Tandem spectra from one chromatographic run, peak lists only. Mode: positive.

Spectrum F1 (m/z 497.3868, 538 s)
mz = [106.0483,109.0611,153.0544,181.0482,183.0764,199.0537,207.1775,213.1458,218.9267,235.1706,258.1335,273.7860,291.8026,308.8084,319.7722,364.7789,367.3694,368.7947,386.0656,408.7984,482.4053,495.3443];
h = [23,11,18,100,15,11,9,11,15,13,11,8,9,9,10,9,11,8,8,15,17,31];

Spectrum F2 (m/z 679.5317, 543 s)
mz = [125.0170,151.1062,179.0376,233.1238,244.1466,272.1525,279.1424,280.1301,335.1972,391.2590,392.2653,409.2584,410.2716,465.3136,483.3403,519.3648,521.3957,522.3895,551.3348,567.4131,595.4791,677.4184];
h = [11,11,11,18,17,10,32,17,21,100,29,33,11,20,22,12,41,12,12,16,26,14];

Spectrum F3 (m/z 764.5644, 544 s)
mz = [123.1161,125.0815,156.0903,175.1496,184.0722,185.0398,188.1259,221.1106,306.1484,320.1715,323.1431,415.0175,483.1432,584.5095,593.4019,594.4058,608.4288,705.5226,708.4302,743.5836,762.5442,764.5609];
h = [1,1,1,1,3,1,1,1,1,1,1,1,1,1,1,2,1,2,1,1,1,100];

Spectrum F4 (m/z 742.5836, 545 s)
mz = [147.0659,167.0544,221.0875,247.2429,259.2427,262.2550,276.2684,277.2711,281.0514,286.2758,294.2804,295.2834,299.0615,324.2930,341.0215,344.9806,352.3235,359.0289,382.3308,544.5118,545.5134,562.5319];
h = [6,5,4,6,12,13,100,20,13,17,10,4,13,5,10,7,7,5,9,20,10,4];

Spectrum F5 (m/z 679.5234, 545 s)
mz = [95.0477,109.0806,146.1035,176.1490,187.1490,205.1285,224.1404,251.1453,263.1300,295.1671,335.1988,336.2035,353.2105,391.2617,409.2774,465.3265,467.3314,503.3382,591.2761,595.4632,677.4425,679.5229];
h = [12,11,13,10,12,12,11,22,11,13,100,23,17,21,11,40,18,10,10,14,10,23];

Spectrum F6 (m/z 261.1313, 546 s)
mz = [125.0231,149.1094,181.1345,201.1639,202.8642,203.1083,223.0353,228.1287,230.8804,261.1315];
h = [14,14,10,16,16,11,11,7,16,100];

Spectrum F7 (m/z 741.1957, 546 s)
mz = [147.0666,149.0461,150.0465,167.0535,207.0338,221.0838,225.0476,239.1022,259.2439,262.2559,276.2705,277.2706,281.0541,285.0069,294.2816,299.0597,300.0598,341.0158,355.0742,359.0302,415.0409,544.5139];
h = [46,49,21,33,21,36,37,29,33,97,82,33,91,23,31,100,60,32,57,30,44,40];

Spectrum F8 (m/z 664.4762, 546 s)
mz = [100.0374,121.1042,163.0737,265.2000,267.2635,278.1401,306.1327,336.2164,338.1633,359.0222,380.2093,381.2097,396.2303,440.2238,492.3265,521.4534,551.3235,552.3604,553.3556,622.0531,661.3935,664.4808];
h = [7,8,9,7,7,9,7,13,7,7,19,9,8,13,9,10,8,24,10,9,7,100];

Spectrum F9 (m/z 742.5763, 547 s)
mz = [121.0992,147.0700,149.0459,221.0859,222.0859,276.2662,277.2719,281.0542,283.0470,286.2701,299.0622,300.0636,301.0503,324.9850,341.0111,355.0638,359.0349,360.0256,382.3300,415.0301,544.5079,562.5119];
h = [14,16,16,29,28,100,22,77,20,19,32,22,17,17,50,19,17,22,28,14,15,18];

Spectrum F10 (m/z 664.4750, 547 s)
mz = [150.0598,216.1383,278.1344,279.1505,280.1257,289.1152,290.2107,306.1298,336.2148,372.2560,384.1657,387.1240,396.2399,440.2216,492.3326,551.3265,552.3492,553.3542,604.4603,622.0328,623.0223,664.4687];
h = [11,17,25,11,11,11,11,14,15,14,14,11,15,12,22,12,48,43,17,28,11,100];

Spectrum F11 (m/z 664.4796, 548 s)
mz = [163.1201,191.1759,198.1190,260.1236,278.1395,279.1466,290.2087,324.1352,334.1919,380.2065,381.2045,390.2633,440.2273,442.2333,492.3334,508.3824,552.3522,553.3544,604.4810,622.0176,622.0538,664.4866];
h = [6,9,6,11,16,9,6,10,14,13,10,7,17,8,14,8,49,15,7,8,7,100];

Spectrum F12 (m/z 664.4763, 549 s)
mz = [135.1170,260.1278,278.1385,279.1376,290.2192,324.1427,336.2144,380.2106,390.2550,399.2341,419.2614,440.2245,441.2187,492.3372,493.3651,508.3600,550.3526,552.3544,553.3548,554.3585,662.5016,664.4825];
h = [10,22,20,11,9,8,13,10,7,6,6,14,6,12,7,12,6,46,20,12,16,100];

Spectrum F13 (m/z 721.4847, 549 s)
mz = [120.9700,135.1145,138.0864,195.1373,210.0804,247.0703,265.0662,267.0835,285.0955,288.2889,305.1300,307.2372,308.1439,332.1421,339.2845,341.1655,428.1331,434.2354,547.3280,661.4440,719.4723,721.4830];
h = [8,10,9,10,10,10,20,28,12,10,9,11,12,17,10,12,9,10,9,12,34,100];

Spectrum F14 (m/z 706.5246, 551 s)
mz = [177.0869,234.1445,265.1800,303.1250,306.0734,306.1324,316.1150,326.1726,334.1274,352.1443,400.2597,436.2646,438.2821,478.0212,482.2736,483.2743,548.3949,594.4052,595.3907,595.4137,704.5228,706.5230];
h = [11,9,14,8,8,22,13,9,22,19,8,10,11,8,34,9,9,54,13,13,8,100];

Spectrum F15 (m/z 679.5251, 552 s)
mz = [177.0892,203.1034,233.1286,268.1689,272.1649,279.1335,280.1414,297.1410,335.1958,336.1952,353.2176,391.2573,392.2595,409.2726,465.3239,466.3365,483.3436,521.3954,567.3910,568.4025,595.4561,596.4723];
h = [26,10,19,10,10,56,11,11,59,16,25,100,23,20,50,18,15,20,13,15,19,14];

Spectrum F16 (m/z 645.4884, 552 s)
mz = [154.0585,177.0869,178.0959,179.0958,188.1088,193.1178,194.1134,198.1357,210.1463,221.1103,265.1758,275.1677,279.1793,309.1997,325.2342,337.2346,338.2377,378.2414,381.2621,425.3267,469.3477,470.3448];
h = [3,100,4,7,3,36,2,3,2,3,18,3,3,16,4,18,4,2,2,3,6,3];

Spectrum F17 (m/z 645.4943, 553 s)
mz = [109.1066,177.0877,177.1186,178.0881,179.1039,190.1194,193.1212,198.0848,249.1391,265.1554,265.1801,266.1794,286.1383,309.2067,310.2097,337.2322,338.1667,338.2401,378.2307,406.1997,406.2280,469.3570];
h = [4,100,5,14,7,8,32,5,8,5,22,6,11,26,6,40,4,12,10,7,10,16];

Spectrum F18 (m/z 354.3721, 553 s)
mz = [117.1069,119.0900,149.1286,158.1550,164.1058,198.0995,229.2468,270.2717,310.3447,312.3224,352.3011,354.3741];
h = [18,11,9,10,11,15,10,6,7,9,11,100];

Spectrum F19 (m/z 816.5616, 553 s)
mz = [195.1048,223.0648,237.1791,283.1252,298.1428,317.1573,317.2058,360.1364,362.1647,364.1832,378.2383,407.1808,534.2695,626.3920,702.4097,706.4470,706.5267,756.5446,813.5610,814.5355,815.0446,816.5581];
h = [5,4,5,8,5,8,6,6,11,6,6,5,5,5,5,5,5,17,6,15,12,100];

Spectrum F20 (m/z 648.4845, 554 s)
mz = [177.0892,190.1236,193.1194,237.0749,245.1216,265.1808,281.1364,286.1443,287.1442,304.1490,304.1723,309.1961,322.1699,337.2330,360.2091,361.2001,378.2262,379.2333,406.2293,434.2939,490.3553,648.4886];
h = [100,78,35,23,30,21,16,79,18,23,19,17,22,31,22,16,55,42,21,27,23,20];

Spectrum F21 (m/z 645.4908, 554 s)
mz = [139.0339,151.1157,177.0883,178.1008,190.1265,193.1173,265.1760,286.1493,304.1537,333.2343,341.0725,341.1928,377.2923,377.3391,378.2228,406.2209,416.2604,490.3620,519.4048,588.5119,643.3960,643.5093];
h = [11,11,100,18,14,30,39,43,28,13,11,12,14,14,24,11,11,21,10,12,11,17];

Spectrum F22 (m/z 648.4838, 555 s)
mz = [177.0900,190.1282,217.1258,226.1175,245.1198,261.1917,268.1350,276.1561,286.1425,304.1537,309.2059,322.1631,332.2252,337.2260,350.1612,378.2306,379.2300,406.2216,434.2845,519.3638,520.3642,648.4888];
h = [42,38,16,18,17,13,12,13,77,32,19,13,14,12,13,100,16,58,16,14,20,19];

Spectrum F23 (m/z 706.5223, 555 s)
mz = [109.1027,218.1518,219.1394,244.1162,246.1522,272.1246,280.1589,292.1655,306.1343,318.1326,324.1505,362.1643,377.2255,436.2718,438.3037,482.2875,483.2702,550.4141,594.3799,595.4236,596.3881,706.5242];
h = [13,20,13,13,38,27,42,13,13,19,16,12,13,16,21,13,14,18,26,20,13,100];

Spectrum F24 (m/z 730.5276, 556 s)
mz = [95.0762,95.9102,195.1093,196.1017,237.0796,237.1053,239.0929,240.0842,246.1226,293.1622,320.1574,337.2862,358.2158,365.1716,378.2074,569.3026,589.4963,589.5215,616.4004,684.5909,728.4906,730.5312];
h = [11,13,12,9,14,9,10,8,9,10,10,11,14,9,9,10,14,19,8,9,11,100];

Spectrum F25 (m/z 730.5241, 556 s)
mz = [141.0467,148.0596,228.0824,231.0584,239.0958,293.1560,322.2072,323.2110,408.7938,453.3418,504.2723,506.2818,589.4990,589.5383,590.5007,618.4080,619.4199,633.4480,660.5367,668.5278,728.5022,730.5243];
h = [8,8,9,8,19,9,11,8,7,12,9,14,10,7,9,29,8,7,8,8,21,100];

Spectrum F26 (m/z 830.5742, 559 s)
mz = [155.0982,217.1040,231.1300,270.1476,276.2301,295.1137,297.1329,313.1172,332.1511,333.1675,334.1189,334.1616,367.1697,375.2385,456.8694,590.3683,658.4275,718.4514,770.5521,771.5670,828.5580,830.5802];
h = [6,10,6,6,6,8,7,6,7,7,7,9,7,7,7,7,8,16,7,12,27,100];

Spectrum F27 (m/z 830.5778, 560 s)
mz = [163.1069,184.1083,217.1090,233.2948,275.1059,306.1542,307.1742,316.1449,333.1862,334.1620,369.2130,463.3320,486.2764,515.2988,650.5567,657.4163,658.4337,770.5278,770.5825,771.5513,828.5533,830.5721];
h = [5,4,5,6,6,6,4,7,8,20,5,5,4,4,7,6,10,9,5,7,26,100];

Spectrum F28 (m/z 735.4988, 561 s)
mz = [211.1039,215.0971,221.0785,239.0858,239.1397,240.0968,257.1068,276.2685,277.2681,295.1329,369.2203,411.3268,503.3145,563.3322,623.3672,675.4771,676.4824,709.5317,731.5056,732.5192,733.5159,735.4904];
h = [16,10,15,100,12,21,21,49,15,11,14,10,10,12,10,10,10,10,16,21,18,78];

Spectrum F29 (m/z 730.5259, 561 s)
mz = [136.1132,165.0930,175.1091,194.1219,197.1081,239.1016,250.1434,257.1829,278.1328,294.1374,340.2080,391.2923,392.2761,417.2998,477.3287,479.3519,491.0440,534.9582,589.5237,618.4492,649.4543,730.5283];
h = [12,11,14,12,12,24,15,15,11,54,12,55,21,31,39,12,14,13,29,13,12,100];

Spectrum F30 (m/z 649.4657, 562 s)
mz = [183.0567,191.1270,211.0598,212.0666,213.0717,237.0721,286.1371,304.1521,311.0877,350.1529,365.2034,425.2032,477.3093,518.3329,535.3279,536.3239,537.3357,538.3462,549.4915,589.4033,647.4468,649.4612];
h = [5,4,5,6,23,5,5,9,4,8,5,7,6,5,9,5,26,9,4,4,20,100];

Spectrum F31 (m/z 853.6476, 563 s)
mz = [137.1080,175.1283,237.1517,242.1653,254.0988,260.2125,262.2597,288.1675,305.1507,306.1644,307.1590,316.1466,334.1629,335.1703,352.1789,353.1816,431.0186,447.2968,463.2805,464.3020,554.4158,851.5618];
h = [15,14,13,21,15,15,13,22,12,21,16,24,100,18,58,20,15,13,13,19,14,19];

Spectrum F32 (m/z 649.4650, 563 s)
mz = [195.0615,211.0526,213.0755,227.1005,277.1683,294.1382,295.1421,304.1483,350.1541,365.1908,425.2150,435.2911,462.2932,477.2988,535.3267,536.3185,537.3368,538.3360,589.4521,647.3947,647.4451,649.4631];
h = [11,8,23,6,6,10,6,9,6,7,9,7,7,7,14,8,36,12,10,8,19,100];

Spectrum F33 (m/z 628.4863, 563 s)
mz = [123.0600,123.0803,134.0632,139.0786,154.0540,155.0411,167.0712,168.0691,169.0882,177.0857,178.0873,179.0713,181.0668,185.0808,193.0478,193.1219,195.0641,213.0773,214.0794,215.0791,323.2030,625.0327];
h = [6,5,6,16,5,5,44,5,17,11,5,6,6,22,12,7,25,100,26,6,5,5];

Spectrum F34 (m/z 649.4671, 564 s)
mz = [139.0711,165.0921,167.0745,174.1436,201.1308,213.0770,214.0771,220.1271,266.1330,286.1468,294.1337,406.2230,425.2225,477.3033,535.3176,536.3329,537.3397,538.3585,589.4424,590.4370,647.4480,649.4631];
h = [4,3,3,3,3,15,5,6,4,4,11,3,4,5,12,6,15,5,9,7,23,100];

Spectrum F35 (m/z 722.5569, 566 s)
mz = [210.0764,216.1341,218.1490,232.1343,234.1201,237.0475,244.1432,245.1437,262.0323,262.1441,272.1279,280.1555,288.1263,290.1362,291.1390,306.1241,308.1472,309.1377,309.1706,310.1598,666.5355,677.4276];
h = [13,12,10,9,13,9,20,10,10,21,9,11,11,42,19,15,100,18,10,10,17,11];

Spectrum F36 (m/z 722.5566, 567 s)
mz = [176.1450,201.1288,205.0532,213.1572,216.1422,234.1499,238.0749,244.1312,262.1451,263.1442,272.1236,280.1581,281.0649,288.1239,290.1410,291.1410,306.1303,308.1487,308.2991,309.1479,310.1561,424.2736];
h = [5,9,5,5,17,16,5,26,27,8,9,10,6,11,14,8,6,100,5,23,9,11];

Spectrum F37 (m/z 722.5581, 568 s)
mz = [175.1286,203.0990,211.0696,216.1333,217.1526,218.1585,219.1500,235.1394,244.1319,245.1328,250.1429,251.0876,262.1418,263.1380,280.1453,281.1579,288.1301,290.1376,306.1399,308.1457,309.1575,512.3438];
h = [8,6,6,10,9,10,6,6,24,9,10,18,37,13,8,9,8,42,14,100,10,6];

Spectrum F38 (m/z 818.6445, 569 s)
mz = [121.0669,203.1470,239.1071,240.1854,259.2195,263.1646,285.0171,319.1034,323.1677,345.2157,389.1945,427.2478,429.1715,468.3239,535.3550,577.4609,591.4984,594.4249,595.4123,706.5250,707.5403,814.9986];
h = [68,66,66,59,60,59,72,67,60,75,80,62,58,67,100,86,82,71,87,82,97,93];

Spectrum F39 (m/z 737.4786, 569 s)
mz = [95.0865,108.0792,140.1036,168.0902,251.1330,259.2378,262.1545,276.2790,279.1396,288.1465,290.1484,305.0783,308.1501,328.2205,370.2537,373.1615,575.4169,575.4472,599.4951,734.4430,735.4746,737.4828];
h = [2,1,1,1,2,1,4,1,2,1,2,1,5,2,1,2,3,3,1,2,2,100];

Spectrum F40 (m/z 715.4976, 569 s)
mz = [121.0843,141.0792,162.0866,173.1352,174.1316,175.1543,185.1040,185.1325,223.0434,239.1808,255.2153,265.2174,273.1949,306.2636,327.2271,328.2389,329.2458,345.1711,375.1806,397.1616,649.2852,701.5580];
h = [6,7,7,100,15,7,6,18,6,6,20,14,11,6,43,19,10,8,6,6,7,6];

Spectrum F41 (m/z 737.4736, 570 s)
mz = [137.0811,161.0595,161.1444,167.1422,173.1399,177.0845,177.1821,224.1034,234.1523,240.2047,248.1419,276.2609,279.1376,279.2351,308.1598,361.0011,438.3050,463.3135,575.4361,575.4630,576.4805,733.4283];
h = [40,33,43,35,34,32,32,37,35,31,39,35,38,35,100,37,51,36,84,90,54,33];

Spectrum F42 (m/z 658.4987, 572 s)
mz = [219.1355,255.1185,258.1172,320.1101,370.2281,388.2559,416.2399,432.2366,433.2799,434.2560,435.2558,500.3629,544.3664,545.3533,546.3168,546.3780,546.5433,547.3862,548.3744,548.4044,656.4883,658.5024];
h = [2,2,2,2,2,3,3,9,2,6,2,2,28,12,2,16,3,11,2,2,53,100];

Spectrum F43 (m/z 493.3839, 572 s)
mz = [109.0561,132.9981,139.1179,209.0700,268.2387,269.1387,270.1428,312.7540,316.7917,318.7877,361.2420,363.7876,371.1335,379.7933,381.1791,381.2657,382.2647,405.1227,408.7943,441.8088,491.3011,493.3778];
h = [8,8,11,9,8,19,6,7,15,9,11,16,9,7,9,55,26,7,11,6,7,100];

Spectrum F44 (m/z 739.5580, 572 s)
mz = [123.1205,206.0685,207.1404,220.2034,227.1078,274.0216,277.2715,306.1357,308.1530,319.1768,339.1468,349.1612,379.2303,391.2805,486.3493,570.4007,575.4327,576.4375,627.4165,682.5308,736.5363,737.4754];
h = [12,13,15,13,15,12,13,16,32,13,13,13,12,17,13,15,100,44,17,14,12,62];

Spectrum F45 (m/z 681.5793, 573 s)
mz = [163.1137,181.0984,189.1801,216.1017,220.0900,239.1665,261.1203,264.1222,264.2640,264.2877,265.1596,280.1248,282.1336,282.2789,283.2547,300.2858,331.3373,634.3894,635.2571,648.6198,666.6299,667.6671];
h = [14,17,15,12,12,11,15,100,23,13,12,13,24,38,13,17,15,11,16,13,29,13];

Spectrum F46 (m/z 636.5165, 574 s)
mz = [121.0664,150.0900,162.1272,163.1111,168.1041,175.1101,190.1220,191.1263,192.1385,193.1460,208.1314,209.1131,218.1187,220.0960,220.1345,236.1272,246.1109,254.1369,262.1102,264.1234,265.1251,282.1307];
h = [4,7,3,10,4,3,13,5,26,4,3,3,12,5,4,17,3,3,9,100,8,6];

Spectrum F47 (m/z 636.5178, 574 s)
mz = [106.0660,135.1138,150.0955,163.1088,165.1227,166.0586,168.1032,182.1216,190.1253,191.1261,192.1396,193.1475,208.1354,218.1243,220.1325,236.1302,254.1510,262.1320,264.1234,265.1255,266.1255,282.1336];
h = [3,4,8,21,6,3,3,3,34,4,15,6,4,14,3,12,3,3,100,16,6,5];

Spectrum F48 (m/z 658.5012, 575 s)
mz = [197.0865,214.1246,225.0732,260.1286,297.2219,355.0747,432.2442,434.2526,435.2592,488.3006,489.3354,490.3338,544.3625,545.3709,546.3739,547.3785,548.3904,549.3497,578.4670,599.4342,656.4793,658.4992];
h = [3,2,2,2,2,2,3,12,4,3,3,3,5,3,32,5,4,3,2,2,11,100];

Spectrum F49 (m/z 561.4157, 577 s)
mz = [122.0329,133.1100,151.1533,253.0459,292.2112,297.1254,337.1681,338.1540,387.0670,391.2149,449.2711,450.2742,451.2862,451.4036,473.1662,475.9955,527.3868,558.4980,559.3423,559.4022,559.4495,559.5251];
h = [25,24,33,27,25,21,82,18,24,26,100,32,26,17,24,31,23,34,18,23,19,27];

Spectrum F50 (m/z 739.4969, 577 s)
mz = [125.0569,178.0974,207.1358,281.0417,281.1260,283.0146,292.0981,300.2122,302.2032,389.2226,393.1663,463.2906,480.2839,558.3596,575.4271,576.3886,576.4368,735.6187,737.4702,737.5447,737.9934,739.4893];
h = [9,11,9,8,9,8,8,9,14,8,8,13,8,8,67,8,17,9,8,9,9,100];

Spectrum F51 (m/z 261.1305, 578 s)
mz = [134.0896,148.0832,167.0742,192.8555,195.2506,203.8832,216.1421,220.1650,261.1303];
h = [7,9,6,8,4,5,10,7,100];

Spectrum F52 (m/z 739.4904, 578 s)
mz = [135.1186,181.1435,181.1609,185.0865,191.1709,222.1533,225.0383,264.1455,302.2153,321.1357,370.2565,466.3699,479.3144,575.3054,575.3904,575.4392,575.5105,576.4385,599.5382,737.4806,737.6418,739.4966];
h = [10,7,10,11,9,9,15,9,8,10,8,8,7,9,17,23,10,16,9,13,8,100];

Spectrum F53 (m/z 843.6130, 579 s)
mz = [118.0943,143.0908,162.9083,166.1019,223.1530,293.0931,333.1140,363.3087,383.2831,417.2871,504.3483,602.3840,602.4810,672.4846,689.7495,731.4869,732.4789,783.5772,798.5475,840.6295,841.6129,843.6135];
h = [9,13,9,12,7,10,8,8,8,9,8,7,10,7,8,8,13,16,7,7,11,100];

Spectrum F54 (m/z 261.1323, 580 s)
mz = [147.0753,185.0930,186.0324,200.8677,210.8923,261.1346];
h = [6,12,8,6,7,100];

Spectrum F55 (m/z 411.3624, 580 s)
mz = [95.0833,97.1034,107.0503,109.1045,119.0804,121.1039,123.1179,133.1039,135.1180,149.1293,157.1065,161.0954,161.1152,163.1151,175.1133,177.1693,183.1211,197.1249,211.1519,215.1391,393.3470,411.3667];
h = [13,15,13,12,11,22,11,16,16,15,18,17,14,18,28,22,11,13,10,14,18,100];

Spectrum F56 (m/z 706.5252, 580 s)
mz = [97.1087,168.0562,177.0883,178.1028,193.1205,207.1508,252.1459,265.1746,266.1714,280.2603,283.2296,299.1616,337.2350,393.2922,425.3109,426.3209,438.2694,548.4913,550.4119,594.3646,594.4180,607.3973];
h = [15,9,100,9,21,9,9,46,31,8,9,15,50,9,16,10,9,9,11,10,8,11];

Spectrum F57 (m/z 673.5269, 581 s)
mz = [177.0891,178.0906,179.1050,193.1199,203.0990,249.1645,261.1217,265.1815,266.1803,334.1205,337.2332,338.2417,353.2650,395.2430,405.0763,425.3261,426.3207,490.4390,497.3852,498.3910,577.5104,629.3640];
h = [100,12,2,23,2,3,2,17,9,2,42,4,5,3,2,8,5,2,13,3,2,3];

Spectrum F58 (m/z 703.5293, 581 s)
mz = [137.1163,159.0774,177.0890,178.0904,179.1064,192.1250,193.1193,230.1491,240.0995,247.9877,265.1763,266.9918,307.1564,325.1827,337.2391,338.2386,420.2961,425.3219,426.3215,438.2845,492.3220,594.4207];
h = [8,12,100,8,9,8,32,9,11,10,54,8,11,8,67,22,10,9,8,11,13,9];

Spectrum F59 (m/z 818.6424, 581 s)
mz = [173.1492,184.0846,190.1617,242.2053,288.1234,295.1718,306.1324,320.1765,407.2781,418.2587,444.2336,548.3223,591.5100,705.4135,706.5068,706.5524,707.5291,708.5319,710.5621,815.5940,816.5435,818.6461];
h = [12,15,10,15,11,12,20,11,11,13,12,11,10,11,16,30,17,11,11,14,12,100];

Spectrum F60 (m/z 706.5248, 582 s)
mz = [120.0902,167.0989,177.0882,184.1032,193.1377,211.0860,265.1813,267.1846,282.1393,307.1095,378.2689,380.2013,402.2516,438.2863,451.3051,482.3079,492.3268,594.3922,595.4924,690.6547,703.5135,706.5244];
h = [13,12,52,12,12,16,18,13,13,12,13,15,12,13,13,13,15,25,14,12,15,100];

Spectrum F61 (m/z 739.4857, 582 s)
mz = [151.1552,201.1492,203.0832,214.1170,257.1506,263.2398,264.2375,267.1023,288.1158,295.0877,313.0853,341.2040,367.2743,411.3522,498.3882,544.6821,599.4843,722.5606,723.5924,736.6017,737.5299,739.4846];
h = [4,4,4,4,5,6,4,4,5,5,4,5,5,5,4,6,6,4,4,5,7,100];

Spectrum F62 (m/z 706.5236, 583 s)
mz = [96.0442,135.1205,177.0787,183.2091,184.0983,230.0874,239.2483,240.1508,260.1232,264.1352,317.2039,318.2046,380.2020,408.1874,418.2506,482.2436,482.2833,492.3315,550.4140,594.3904,595.4222,706.5196];
h = [19,17,61,16,34,20,21,16,16,20,19,23,33,22,20,17,28,18,27,63,20,100];

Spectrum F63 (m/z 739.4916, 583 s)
mz = [100.0870,111.1133,194.9950,215.1866,309.1311,395.2603,396.2228,487.3998,505.5565,551.0928,575.4186,575.5272,602.5260,610.9890,631.4130,647.2645,648.3482,702.4243,735.4805,737.3332,737.5074,739.4911];
h = [5,4,4,4,9,4,4,4,4,4,6,4,4,4,5,4,4,4,4,4,7,100];

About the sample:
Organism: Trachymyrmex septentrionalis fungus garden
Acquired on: maXis
Preparation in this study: Fungus garden extracted with DCM:MeOH 2:1; UPLC on Kinetex 1.7 um C18 column (50x2.1 mm) with maXis Q-TOF (Bruker) ESI MS/MS.
Extract: DCM:MeOH 2:1
Material: fungus garden
Method: C18 UHPLC, maXis Q-TOF ESI
Data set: 20180213 NSF FGA metadata MassIVE
Accession: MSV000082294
